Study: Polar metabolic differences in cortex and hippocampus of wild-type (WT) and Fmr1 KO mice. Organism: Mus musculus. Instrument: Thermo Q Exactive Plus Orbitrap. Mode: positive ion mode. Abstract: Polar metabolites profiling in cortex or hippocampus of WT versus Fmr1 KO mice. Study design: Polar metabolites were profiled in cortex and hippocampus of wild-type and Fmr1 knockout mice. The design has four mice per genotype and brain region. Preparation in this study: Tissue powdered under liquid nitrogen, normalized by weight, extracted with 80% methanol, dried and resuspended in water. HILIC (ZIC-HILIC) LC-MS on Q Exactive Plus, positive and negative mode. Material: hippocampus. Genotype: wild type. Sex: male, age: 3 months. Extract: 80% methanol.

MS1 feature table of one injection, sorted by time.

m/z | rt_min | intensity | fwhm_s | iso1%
492.323 | 1.41 | 5.9e5 | 10 | 34
744.598 | 1.41 | 5.7e5 | 12 | 49
834.527 | 1.41 | 5.5e5 | 12 | 67
651.534 | 1.41 | 5.3e5 | 12 | 53
710.592 | 1.41 | 5.0e5 | 29 | 45
551.503 | 1.41 | 4.9e5 | 12 | 41
766.560 | 1.41 | 3.7e5 | 10 | 48
93.060 | 1.41 | 3.3e5 | 10 | -
810.527 | 1.41 | 2.6e5 | 12 | 50
603.534 | 1.41 | 2.5e5 | 13 | 43
880.512 | 1.41 | 2.2e5 | 10 | 53
607.390 | 1.41 | 2.2e5 | 10 | 42
623.503 | 1.41 | 2.1e5 | 12 | -
749.531 | 1.41 | 1.9e5 | 10 | -
782.649 | 1.41 | 1.9e5 | 13 | 66
890.638 | 1.41 | 1.9e5 | 10 | 53
564.535 | 1.41 | 1.7e5 | 19 | 47
92.947 | 1.41 | 1.7e5 | 12 | -
784.511 | 1.41 | 1.6e5 | 13 | 45
624.506 | 1.41 | 1.6e5 | 10 | -
792.669 | 1.41 | 1.5e5 | 13 | 51
100.509 | 1.41 | 1.3e5 | 10 | -
784.663 | 1.41 | 1.3e5 | 10 | -
598.487 | 1.41 | 1.1e5 | 7 | -
575.503 | 1.41 | 1.1e5 | 9 | -
754.618 | 1.41 | 9.7e4 | 12 | -
269.226 | 1.41 | 9.1e4 | 6 | -
593.442 | 1.41 | 8.9e4 | 7 | -
786.526 | 1.41 | 8.4e4 | 9 | -
549.487 | 1.41 | 7.5e4 | 9 | -
100.621 | 1.41 | 7.3e4 | 7 | -
93.172 | 1.41 | 6.3e4 | 6 | -
73.717 | 1.44 | 7.1e5 | 11 | -
736.542 | 1.44 | 5.1e5 | 9 | 41
530.347 | 1.44 | 4.6e5 | 11 | 32
133.101 | 1.44 | 3.9e5 | 40 | -
73.828 | 1.44 | 3.1e5 | 9 | -
810.681 | 1.44 | 2.9e5 | 13 | 53
337.201 | 1.44 | 2.6e5 | 26 | -
800.660 | 1.44 | 2.2e5 | 13 | 55
